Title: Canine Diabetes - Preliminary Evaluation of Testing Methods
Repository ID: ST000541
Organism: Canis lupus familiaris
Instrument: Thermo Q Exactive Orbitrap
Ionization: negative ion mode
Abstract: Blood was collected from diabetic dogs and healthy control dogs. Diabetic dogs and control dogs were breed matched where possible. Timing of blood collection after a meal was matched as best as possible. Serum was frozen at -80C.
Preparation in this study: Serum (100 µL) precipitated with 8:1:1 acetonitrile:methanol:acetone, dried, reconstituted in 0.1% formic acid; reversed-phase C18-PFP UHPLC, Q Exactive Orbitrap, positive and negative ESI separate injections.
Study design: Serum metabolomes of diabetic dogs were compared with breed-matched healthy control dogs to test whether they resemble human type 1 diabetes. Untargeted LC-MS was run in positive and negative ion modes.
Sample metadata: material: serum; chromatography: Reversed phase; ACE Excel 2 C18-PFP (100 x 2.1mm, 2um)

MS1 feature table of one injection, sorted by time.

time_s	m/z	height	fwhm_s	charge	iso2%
46	283.9674	1.5e5	1	-	-
46	347.9634	1.2e5	1	-	-
46	250.9469	9.9e4	2	-	-
46	287.9911	9.3e4	1	-	-
47	223.9943	3.5e5	2	-	-
47	175.0851	2.7e5	2	-	-
47	172.0729	2.5e5	2	-	-
47	270.0552	1.4e5	3	-	-
47	248.0210	1.2e5	1	-	-
47	285.9934	9.5e4	1	-	-
47	258.0230	9.0e4	1	-	-
47	290.0056	5.8e5	2	-	-
47	116.0465	5.3e5	2	-	-
47	71.0131	4.4e5	3	-	-
47	292.0029	3.3e5	2	-	-
47	349.1839	2.4e5	2	-	-
47	143.0463	1.8e5	2	-	-
47	154.0201	1.6e5	2	-	-
47	78.9854	1.5e5	2	-	-
47	371.1653	1.4e5	1	-	-
47	144.8694	1.4e5	2	-	-
47	365.0725	1.2e5	1	-	-
47	350.0905	1.2e5	1	-	-
47	236.0657	1.2e5	1	-	-
47	429.1246	1.1e5	1	-	-
47	275.9963	9.7e4	1	-	-
47	349.9613	8.8e4	1	-	-
47	273.9386	8.0e4	1	-	-
47	311.0734	7.8e4	2	-	-
47	187.1201	7.6e4	2	-	-
47	264.0834	5.6e5	2	1	-
47	286.0660	3.5e5	2	-	-
47	193.8157	2.2e5	2	-	-
47	313.0230	1.7e5	2	-	-
47	342.1035	1.4e5	1	-	-
47	194.0492	1.0e5	2	-	-
47	220.9832	9.2e4	2	-	-
47	258.9235	9.2e4	2	-	-
47	308.1170	8.9e4	2	-	-
47	379.0832	8.3e4	1	-	-
47	356.1193	8.0e4	1	-	-
47	260.1251	7.2e4	2	-	-
47	206.7892	7.1e4	3	-	-
47	90.0273	7.0e4	2	-	-
47	220.9392	3.8e5	2	-	-
47	154.9188	3.1e5	7	-	-
47	377.0850	2.4e5	3	-	-
47	310.1259	1.5e5	1	-	-
47	204.9051	1.5e5	3	-	-
47	196.0282	1.4e5	3	-	-
47	272.9535	1.1e5	3	-	-
47	206.9023	1.1e5	2	-	-
47	158.8467	1.1e5	3	-	-
47	332.1079	1.0e5	1	-	-
47	241.7577	9.3e4	2	-	-
47	118.9517	7.2e4	6	-	-
47	120.0125	7.1e4	3	-	-
47	267.9653	6.9e4	2	-	-
47	201.8019	5.1e5	2	-	-
47	116.0352	1.2e5	3	-	-
47	253.0495	9.6e4	2	-	-
47	260.0886	8.6e4	1	-	-
47	244.0405	8.3e4	2	-	-
48	247.0070	3.9e5	2	-	-
48	236.9618	2.7e5	2	-	-
48	293.0739	2.4e5	1	-	-
48	190.8961	2.3e5	2	-	-
48	242.0428	2.2e5	2	-	-
48	156.0294	2.1e5	3	-	-
48	252.9689	8.1e4	1	-	-
48	370.0480	7.3e4	1	-	-
48	148.9437	5.0e5	6	-	-
48	308.0986	4.7e5	3	-	-
48	102.0557	2.9e5	3	-	-
48	111.0197	2.7e5	2	-	-
48	188.0314	2.1e5	1	-	-
48	155.0213	1.7e5	3	-	-
48	250.9715	1.6e5	1	-	-
48	154.9282	1.3e5	7	-	-
48	368.0506	1.1e5	2	-	-
48	197.0130	9.7e4	4	-	-
48	387.0412	8.4e4	2	-	-
48	267.9830	7.3e4	1	-	-
48	166.0287	5.2e5	2	-	-
48	238.9604	3.4e5	2	-	-
48	140.0100	3.2e5	2	-	-
48	119.9471	1.8e5	3	-	-
48	485.1296	1.5e5	2	-	-
48	702.2933	1.2e5	2	-	-
48	351.0574	1.2e5	2	-	-
48	487.1275	1.1e5	1	-	-
48	132.9465	1.1e5	2	-	-
48	182.0587	1.0e5	2	-	-
48	202.0833	1.0e5	2	-	-
48	332.1326	9.2e4	1	-	-
48	255.0146	8.9e4	3	-	-
48	283.1049	8.7e4	2	-	-
48	310.0924	2.9e5	2	-	-
48	296.0618	2.8e5	3	-	-
48	201.9684	1.8e5	26	-	-
48	112.0153	1.7e5	2	-	-
48	544.2508	1.2e5	2	-	-
48	312.0892	1.1e5	2	-	-
48	148.0251	8.2e4	5	-	-
48	89.0098	2.1e5	10	-	-
48	427.1713	9.8e4	1	-	-
49	97.0040	6.3e5	5	-	-
49	214.9958	3.4e5	2	-	-
49	242.9873	2.4e5	3	-	-
49	299.0982	9.8e4	2	-	-
49	220.0322	7.7e4	1	-	-
49	134.8656	2.8e5	7	-	-
49	244.9847	2.6e5	3	-	-
49	214.0388	2.1e5	3	-	-
49	328.1067	1.4e5	1	-	-
49	307.0848	1.3e5	1	-	-
49	209.9610	8.4e4	2	-	-
49	88.8994	7.8e4	2	-	-
49	229.0469	1.2e5	3	-	-
49	202.9692	1.0e5	2	-	-
49	243.0176	1.0e5	2	-	-
49	205.0353	2.2e5	2	-	-
49	168.0338	1.8e5	2	-	-
49	319.0284	1.4e5	2	-	-
49	221.0302	1.4e5	3	-	-
49	310.0775	1.2e5	3	-	-
49	216.9921	1.1e5	2	-	-
49	188.0564	9.8e4	2	-	-
49	76.9584	7.4e4	1	-	-
49	147.0298	5.5e5	8	-	-
49	194.1033	3.9e5	2	-	-
49	228.0641	1.8e5	2	-	-
49	178.0396	1.4e5	2	-	-
49	235.0092	1.4e5	3	-	-
49	235.0463	1.2e5	2	-	-
49	265.0099	8.2e4	2	-	-
49	170.8711	7.9e4	2	-	-
50	82.9537	5.3e5	3	-	-
50	184.0745	4.9e5	2	1	40
50	175.0721	2.2e5	3	-	-
50	176.0201	1.5e5	3	-	-
50	85.0290	1.4e5	4	-	-
50	218.0251	1.3e5	2	-	-
50	226.0566	1.2e5	3	-	-
50	338.0779	1.1e5	2	-	-
50	136.8628	1.0e5	4	-	-
50	326.0912	8.1e4	2	-	-
50	189.0880	4.6e5	2	-	-
50	84.9507	1.8e5	3	-	-
50	164.9471	1.6e5	3	-	-
50	228.0549	1.5e5	2	-	-
50	137.9865	1.2e5	2	-	-
50	170.0573	1.1e5	2	-	-
50	272.0444	8.8e4	2	-	-
50	89.0753	8.6e4	1	-	-
50	163.0613	3.9e5	3	-	-
50	152.9864	3.6e5	3	-	-
50	344.1019	2.9e5	2	-	-
50	132.8680	2.8e5	10	-	-
50	131.0098	1.8e5	2	-	-
50	168.9346	1.5e5	2	-	-
50	115.0400	8.7e4	5	-	-
50	180.8810	7.8e4	7	-	-
50	216.0101	4.2e5	2	-	-
50	228.9600	3.4e5	10	-	-
50	273.1204	3.4e5	2	-	-
50	237.9923	3.1e5	2	-	-
50	178.8842	2.3e5	8	-	-
50	300.0382	1.7e5	5	-	-
50	218.0071	1.6e5	2	-	-
50	162.9774	1.6e5	2	-	-
50	100.0400	1.4e5	2	-	-
50	115.0037	1.2e5	3	-	-
50	173.0070	1.1e5	2	-	-
50	292.0110	1.1e5	2	-	-
50	258.9238	1.0e5	4	-	-
50	270.0286	9.3e4	2	-	-
50	192.0517	8.5e4	2	-	-
50	170.9315	7.0e4	2	-	-
50	198.0301	7.0e4	2	-	-
50	114.0196	4.5e5	3	-	-
50	248.0213	1.6e5	2	-	-
50	318.9914	1.3e5	3	-	-
50	210.0080	1.0e5	2	-	-
50	264.1097	1.0e5	2	-	-
50	239.9891	9.8e4	3	-	-
50	104.0351	9.3e4	2	-	-
50	170.9444	9.1e4	2	-	-
50	263.9806	8.4e4	4	-	-
50	162.9120	7.4e4	5	-	-
51	203.0672	2.4e5	3	-	-
51	211.0282	2.0e5	3	1	-
51	269.0874	1.4e5	2	-	-
51	249.9570	1.3e5	3	-	-
51	296.0984	1.2e5	3	-	-
51	156.9157	1.1e5	5	-	-
51	263.0886	7.0e4	1	-	-
51	87.0031	1.8e5	2	-	-
51	130.0147	1.8e5	11	-	-
51	100.9878	1.3e5	7	-	-
51	239.0413	1.2e5	3	-	-
51	260.0461	1.0e5	2	-	-
51	329.0726	9.8e4	2	-	-
51	118.9872	7.5e4	7	-	-
51	190.0357	7.1e4	3	-	-
51	164.9271	5.2e5	6	-	-
51	312.9423	3.6e5	6	-	-
51	239.0772	2.8e5	2	1	-
51	114.0560	2.3e5	3	-	-
51	166.9244	1.8e5	5	-	-
51	275.0538	1.8e5	3	-	-
51	158.0458	1.7e5	2	-	-
51	222.0620	1.0e5	3	-	-
51	216.9391	8.0e4	6	-	-
51	147.0411	7.5e4	2	-	-
51	261.0420	3.9e5	3	-	-
51	127.0149	2.0e5	3	-	-
51	204.0985	9.6e4	3	-	-
51	255.0347	9.0e4	2	-	-
51	171.0422	8.4e4	3	-	-
51	340.9743	7.4e4	3	-	-
51	345.0606	9.8e4	2	-	-
51	259.9858	9.0e4	3	-	-
51	181.0713	8.6e4	2	-	-
51	271.0085	7.0e4	2	-	-
52	233.0777	3.2e5	4	1	-
52	299.0302	1.1e5	2	-	-
52	182.0128	5.5e5	3	-	-
52	323.0729	4.4e5	2	1	-
52	377.0853	1.8e5	2	1	30
52	431.1042	1.7e5	3	-	-
52	145.0077	1.6e5	2	-	-
52	387.1143	1.5e5	3	-	-
52	142.9960	1.3e5	2	-	-
52	132.9673	1.2e5	3	-	-
52	317.0392	7.0e4	2	-	-
52	136.9323	9.3e4	6	-	-
52	125.0357	7.3e4	2	-	-
52	127.0514	2.6e5	4	-	-
52	148.9546	1.5e5	3	-	-
52	233.0252	9.7e4	2	-	-
52	204.9796	7.3e4	5	-	-
52	287.0518	2.3e5	3	-	-
52	159.0774	2.2e5	2	-	-
52	146.0096	9.8e4	6	-	-
53	276.0658	1.7e5	3	1	-
53	111.0198	8.5e4	4	-	-
53	199.8050	8.2e4	4	-	-
53	133.9915	7.4e4	3	-	-
53	216.9918	1.0e5	3	-	-
53	173.0022	7.4e4	2	-	-
53	92.9276	2.6e5	3	-	-
53	159.0410	1.6e5	4	-	-
53	262.1042	4.1e5	2	1	-
53	203.1037	7.8e4	2	-	-
53	284.1001	7.4e4	3	-	-
54	242.0393	1.2e5	2	-	-
54	186.9553	9.7e4	3	-	-
54	220.0572	8.3e4	2	-	-
54	198.0495	4.6e5	2	1	-
54	160.0615	3.8e5	2	1	-
54	166.0387	3.5e5	2	-	-
54	133.0810	3.1e5	2	-	-
54	117.0305	2.1e5	3	-	-
54	197.8080	1.6e5	4	-	-
54	195.8110	1.4e5	5	-	-
54	168.0358	1.3e5	2	-	-
54	91.0586	1.0e5	2	-	-
54	260.0197	8.7e4	2	-	-
54	386.0812	7.8e4	2	-	-
54	74.0241	1.1e5	3	-	-
54	190.0186	1.0e5	3	-	-
54	208.9374	3.5e5	7	-	-
54	364.0995	1.4e5	3	-	-
54	232.9744	1.0e5	5	-	-
54	296.0860	8.4e4	2	-	-
54	224.0676	8.2e4	3	-	-
54	194.9272	7.9e4	5	-	-
55	188.0217	3.0e5	3	-	-
55	118.9420	1.7e5	7	-	-
55	132.9950	1.2e5	5	-	-
55	418.9028	1.1e5	5	-	-
55	300.0810	7.9e4	2	-	-
55	141.0670	2.8e5	2	-	-
55	278.0994	1.6e5	3	-	-
55	246.0625	1.1e5	2	-	-
55	149.0025	9.7e4	3	-	-
55	290.0875	8.2e4	3	-	-
55	380.0829	7.4e4	3	-	-
55	223.0238	5.2e5	2	-	-
55	148.0286	3.4e5	2	-	-
55	225.0209	1.9e5	2	-	-
55	152.9785	1.5e5	4	-	-
55	224.0805	1.4e5	2	-	-
55	150.0242	1.2e5	3	-	-
55	161.0089	1.0e5	6	-	-
55	243.0274	7.3e4	2	-	-
55	160.9622	7.3e4	3	-	-
55	156.0415	7.1e4	2	-	-
55	112.0515	4.3e5	2	-	-
55	130.9985	1.7e5	2	-	-
55	291.0580	1.7e5	2	-	-
55	145.0981	1.4e5	3	-	-
56	256.0915	9.6e4	3	-	-
56	189.0881	9.4e4	2	-	-
56	182.0458	2.0e5	2	-	-
56	214.9806	8.1e4	3	-	-
56	291.1671	7.4e4	2	-	-
56	308.0522	6.9e4	4	-	-
56	182.0569	2.4e5	3	1	-
56	118.0145	1.6e5	24	-	-
56	126.0309	1.4e5	3	-	-
56	203.0672	1.2e5	4	-	-
56	264.0617	1.1e5	3	-	-
56	170.9911	9.8e4	3	-	-
56	162.0407	8.8e4	3	-	-
56	83.0133	8.1e4	20	-	-
56	318.1413	7.8e4	2	-	-
56	264.1086	5.5e5	2	1	-
56	362.0702	2.5e5	3	1	-
56	348.0592	2.3e5	3	1	-
56	349.2088	1.0e5	2	-	-
56	468.0306	9.6e4	4	-	-
56	226.9963	7.3e4	4	-	-
56	274.0907	2.6e5	3	-	-
56	368.0832	1.9e5	3	1	-
56	572.3031	1.4e5	2	1	-
56	518.2847	1.4e5	2	1	36
56	177.0626	1.0e5	2	-	-
56	336.0612	8.0e4	3	-	-
56	208.9859	7.9e4	1	-	-
56	286.0697	7.5e4	3	-	-
57	258.0642	4.7e5	3	1	-
57	357.1795	2.0e5	2	1	30
57	528.3135	1.7e5	2	1	-
57	662.2993	1.6e5	2	1	-
57	367.2081	2.3e5	2	1	-
57	318.0803	9.5e4	3	-	-
57	752.2934	8.3e4	2	-	-
57	452.0660	9.8e4	4	-	-
57	417.1176	9.5e4	2	-	-
57	277.9950	7.6e4	3	-	-
57	147.0856	1.7e5	3	-	-
57	327.1230	1.5e5	2	-	-
57	447.1753	1.0e5	2	-	-
57	245.0412	2.7e5	2	1	-
57	280.1399	2.0e5	3	1	-
58	334.1981	2.7e5	2	1	-
58	125.0356	2.1e5	2	-	-
58	194.0491	3.5e5	3	-	-
58	187.0224	1.4e5	4	-	-
58	247.0628	7.2e4	3	-	-
58	241.0805	3.4e5	2	-	-
58	285.0701	1.3e5	2	-	-
58	231.0121	9.4e4	4	-	-
58	211.0663	9.1e4	2	-	-
58	303.0506	7.0e4	2	-	-
59	307.0530	1.8e5	2	-	-
59	188.0022	1.5e5	2	-	-
59	231.0515	1.1e5	3	-	-
59	263.0882	8.3e4	3	-	-
59	176.9935	7.0e4	3	-	-
59	102.0194	6.1e5	3	1	-
59	89.0092	1.9e5	2	-	-
59	145.0618	1.1e5	3	-	-
59	196.0284	4.1e5	3	-	-
59	188.0675	1.5e5	2	-	-
59	278.0627	1.3e5	2	-	-
59	253.0341	9.4e4	2	-	-
59	124.0074	1.5e5	3	-	-
59	155.0020	1.1e5	3	-	-
59	370.0985	7.7e4	2	-	-
59	197.8079	2.5e5	6	-	-
59	280.1036	1.5e5	3	-	-
59	199.8050	1.2e5	6	-	-
60	218.8170	1.7e5	2	-	-
60	195.8109	1.9e5	6	-	-
60	185.8452	1.8e5	4	-	-
60	178.8809	1.3e5	6	-	-
60	241.8233	1.0e5	2	-	-
60	180.8791	9.8e4	7	-	-
60	180.8996	7.4e4	17	-	-
60	220.8140	1.4e5	2	-	-
60	183.8482	2.6e5	10	-	-
60	82.9714	1.3e5	12	-	-
61	201.1356	5.5e5	2	1	-
61	158.0206	2.3e5	2	-	-
61	201.0264	2.9e5	3	1	-
61	115.0148	2.2e5	2	-	-
61	100.9878	1.2e5	5	-	-
61	135.9709	9.6e4	3	-	-
61	157.0618	9.0e4	2	-	-
61	112.9372	7.6e4	4	-	-
61	118.0509	4.0e5	2	-	-
61	291.0217	2.1e5	2	-	-
61	198.9363	1.2e5	13	-	-
61	210.0883	7.8e4	3	-	-
61	256.9906	3.4e5	3	1	12
61	174.0406	8.1e4	4	-	-
61	171.0411	1.9e5	3	-	-
